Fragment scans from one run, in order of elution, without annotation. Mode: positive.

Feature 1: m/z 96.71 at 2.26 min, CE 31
55.14 / 18, 67.23 / 10, 69.17 / 100, 79.23 / 46

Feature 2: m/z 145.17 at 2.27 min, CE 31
85.12 / 100, 86.12 / 6, 99.14 / 3, 103.17 / 5, 118.09 / 8, 127.05 / 49

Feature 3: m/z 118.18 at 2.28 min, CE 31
72.13 / 100

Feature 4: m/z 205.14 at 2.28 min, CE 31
186.12 / 2, 187.33 / 8, 188.13 / 100

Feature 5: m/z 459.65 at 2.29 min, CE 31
156.10 / 55, 157.12 / 4, 206.66 / 3, 257.26 / 3, 341.30 / 4, 349.39 / 3, 356.16 / 3, 358.19 / 3, 361.62 / 3, 368.14 / 46, 376.57 / 3, 377.27 / 12, 381.07 / 2, 389.26 / 5, 394.13 / 2, 395.45 / 7, 406.91 / 5, 412.20 / 19, 413.14 / 5, 421.41 / 4, 422.52 / 4, 423.62 / 2, 426.52 / 5, 427.34 / 13, 429.84 / 3, 431.27 / 2, 437.25 / 3, 438.47 / 5, 440.55 / 5, 441.48 / 3, 443.13 / 39, 443.85 / 11, 445.31 / 3, 446.13 / 40, 449.38 / 8, 450.60 / 100

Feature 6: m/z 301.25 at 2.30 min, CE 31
101.19 / 9, 119.15 / 3, 125.21 / 2, 133.14 / 2, 145.13 / 53, 146.11 / 4, 147.15 / 3, 158.26 / 4, 159.14 / 23, 160.15 / 22, 161.19 / 6, 171.15 / 3, 188.26 / 4, 201.14 / 57, 202.19 / 14, 203.16 / 22, 204.20 / 3, 216.16 / 7, 218.29 / 7, 220.19 / 26, 221.27 / 4, 227.21 / 6, 229.27 / 9, 230.22 / 18, 231.22 / 3, 241.26 / 5, 242.19 / 7, 243.31 / 8, 244.22 / 100, 245.25 / 18, 258.34 / 4, 259.26 / 5, 283.37 / 2, 284.19 / 5, 286.32 / 4

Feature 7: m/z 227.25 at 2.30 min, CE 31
100.21 / 6, 117.20 / 2, 209.19 / 100, 210.19 / 4

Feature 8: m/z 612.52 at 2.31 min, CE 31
377.26 / 12, 412.43 / 6, 438.35 / 9, 451.27 / 18, 462.46 / 9, 480.30 / 6, 490.26 / 30, 491.34 / 6, 507.10 / 7, 508.29 / 37, 509.36 / 9, 526.68 / 16, 542.62 / 8, 547.54 / 6, 549.27 / 8, 550.49 / 7, 551.57 / 27, 554.62 / 24, 556.51 / 31, 557.53 / 7, 560.57 / 38, 561.22 / 6, 563.80 / 9, 565.54 / 11, 566.64 / 10, 569.38 / 51, 574.79 / 100, 576.03 / 9, 592.00 / 13, 594.00 / 37, 594.82 / 17, 596.00 / 5, 597.20 / 5, 600.24 / 89, 601.01 / 40, 602.11 / 7

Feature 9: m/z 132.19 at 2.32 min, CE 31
86.13 / 100

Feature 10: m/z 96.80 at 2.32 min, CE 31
53.20 / 4, 55.09 / 18, 56.33 / 5, 67.10 / 3, 69.17 / 100, 70.24 / 3, 79.19 / 91

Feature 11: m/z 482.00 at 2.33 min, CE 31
175.21 / 9, 228.21 / 4, 241.25 / 5, 258.26 / 7, 276.33 / 5, 287.25 / 6, 288.27 / 4, 297.95 / 5, 306.68 / 3, 315.49 / 5, 356.20 / 3, 365.06 / 12, 373.16 / 11, 385.46 / 3, 413.56 / 4, 416.25 / 4, 421.98 / 14, 427.34 / 4, 441.20 / 5, 442.50 / 9, 444.38 / 7, 448.24 / 9, 455.65 / 6, 456.53 / 3, 461.17 / 11, 461.86 / 9, 463.15 / 7, 464.09 / 5, 466.66 / 6, 467.30 / 100, 468.64 / 6, 469.88 / 26, 470.49 / 25, 471.37 / 3, 472.52 / 5, 476.03 / 15

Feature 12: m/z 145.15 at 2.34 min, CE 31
85.12 / 100, 86.20 / 6, 99.15 / 4, 103.15 / 5, 127.06 / 48

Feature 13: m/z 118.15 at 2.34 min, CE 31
72.12 / 100

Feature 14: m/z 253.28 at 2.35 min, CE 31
154.19 / 3, 197.26 / 3, 210.21 / 2, 225.24 / 100, 226.23 / 10

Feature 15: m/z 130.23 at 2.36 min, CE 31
57.11 / 15, 74.21 / 100, 75.26 / 4, 84.10 / 8, 102.13 / 3, 111.07 / 2, 112.14 / 6, 113.07 / 2, 130.18 / 52

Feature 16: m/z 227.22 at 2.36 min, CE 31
100.14 / 6, 209.14 / 100, 210.13 / 4

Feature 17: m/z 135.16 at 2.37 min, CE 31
89.13 / 100, 107.11 / 3

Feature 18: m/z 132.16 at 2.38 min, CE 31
74.15 / 4, 75.15 / 4, 86.13 / 100

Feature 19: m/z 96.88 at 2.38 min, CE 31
55.30 / 18, 66.94 / 4, 69.13 / 97, 79.17 / 100, 97.21 / 11

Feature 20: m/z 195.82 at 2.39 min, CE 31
89.12 / 4, 133.12 / 3, 137.08 / 3, 138.14 / 4, 150.12 / 3, 151.06 / 5, 152.17 / 2, 153.17 / 3, 154.12 / 6, 163.89 / 100, 167.07 / 4, 168.10 / 3, 177.07 / 11, 178.18 / 11, 179.16 / 17, 181.67 / 2

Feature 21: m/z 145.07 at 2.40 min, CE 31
85.12 / 100, 86.12 / 6, 99.08 / 3, 103.14 / 5, 127.09 / 47

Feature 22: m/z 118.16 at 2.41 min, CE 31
72.11 / 100

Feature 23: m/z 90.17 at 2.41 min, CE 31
61.27 / 2, 62.06 / 24, 72.05 / 100, 73.18 / 8

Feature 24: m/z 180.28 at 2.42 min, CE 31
120.23 / 3, 123.21 / 2, 132.37 / 7, 133.09 / 66, 134.13 / 100, 135.22 / 22, 137.11 / 2, 138.15 / 20, 145.10 / 3, 149.13 / 2, 151.11 / 4, 152.14 / 12, 153.07 / 3, 161.08 / 6, 162.15 / 19, 163.07 / 47, 164.17 / 4

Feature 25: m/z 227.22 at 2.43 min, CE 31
100.18 / 6, 209.22 / 100, 210.27 / 2

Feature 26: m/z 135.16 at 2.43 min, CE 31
89.12 / 100, 107.08 / 3

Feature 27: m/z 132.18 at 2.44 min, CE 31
86.25 / 100

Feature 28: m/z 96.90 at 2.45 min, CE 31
55.19 / 24, 67.32 / 9, 68.48 / 23, 69.20 / 100, 78.98 / 44, 79.89 / 5, 97.10 / 10

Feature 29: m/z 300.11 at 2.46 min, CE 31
283.18 / 100

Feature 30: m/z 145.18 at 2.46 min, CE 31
85.12 / 100, 86.11 / 6, 99.17 / 4, 103.17 / 5, 127.07 / 50

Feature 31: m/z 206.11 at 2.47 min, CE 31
160.05 / 7, 178.12 / 3, 179.28 / 5, 188.00 / 100, 189.06 / 11, 206.06 / 17

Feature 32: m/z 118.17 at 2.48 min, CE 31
72.11 / 100

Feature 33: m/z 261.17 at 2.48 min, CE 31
86.12 / 29, 132.18 / 100, 198.08 / 4, 243.10 / 6, 244.13 / 27

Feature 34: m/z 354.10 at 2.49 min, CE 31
178.04 / 11, 236.09 / 3, 251.09 / 4, 278.95 / 5, 291.08 / 4, 297.08 / 6, 308.09 / 100, 309.20 / 10, 318.14 / 4, 319.11 / 4, 336.06 / 8, 337.04 / 42, 338.09 / 5

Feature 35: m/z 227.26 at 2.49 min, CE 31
100.13 / 4, 209.16 / 100, 210.19 / 3

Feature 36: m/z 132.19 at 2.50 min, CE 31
86.14 / 100

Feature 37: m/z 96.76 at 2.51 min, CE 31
55.22 / 69, 56.13 / 7, 67.03 / 24, 69.05 / 94, 79.06 / 100

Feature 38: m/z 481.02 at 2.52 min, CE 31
226.19 / 6, 227.24 / 4, 248.15 / 13, 249.18 / 3, 251.29 / 3, 266.13 / 21, 267.15 / 3, 284.25 / 2, 341.18 / 7, 351.13 / 13, 379.22 / 25, 380.20 / 5, 389.46 / 6, 406.94 / 3, 410.37 / 3, 413.27 / 6, 415.77 / 4, 416.79 / 3, 419.05 / 20, 420.52 / 5, 422.87 / 16, 432.18 / 86, 433.26 / 3, 438.21 / 100, 439.20 / 4, 440.28 / 10, 441.33 / 3, 446.45 / 4, 451.27 / 6, 451.89 / 4, 455.88 / 66, 462.07 / 4, 463.18 / 4, 465.14 / 2, 469.11 / 42, 469.88 / 11

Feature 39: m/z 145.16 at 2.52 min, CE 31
85.13 / 100, 86.12 / 7, 99.07 / 3, 103.08 / 5, 127.07 / 48

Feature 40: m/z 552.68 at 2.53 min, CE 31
156.21 / 3, 165.14 / 11, 214.07 / 3, 242.05 / 12, 259.15 / 42, 260.19 / 6, 276.10 / 100, 277.09 / 17, 394.95 / 2, 441.03 / 2, 460.56 / 3, 461.27 / 2, 469.74 / 2, 470.71 / 2, 483.87 / 46, 492.30 / 3, 498.51 / 4, 511.35 / 10, 512.06 / 3, 517.33 / 2, 522.88 / 3, 524.50 / 3, 525.30 / 4, 533.26 / 6, 534.21 / 3, 535.29 / 6, 537.34 / 2, 538.62 / 4, 542.02 / 4, 542.77 / 3, 543.40 / 3, 544.06 / 60, 545.48 / 4

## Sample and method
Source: Rattus norvegicus
MS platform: Thermo Q Exactive Orbitrap
Sample: method: positive mode, reversed phase C18-PFP; material: brain tissue; chromatography: Reversed phase; ACE Excel 2 C18-PFP (100 x 2.1mm, 2um)
Study: Cocaine administration and withdrawal
Accession: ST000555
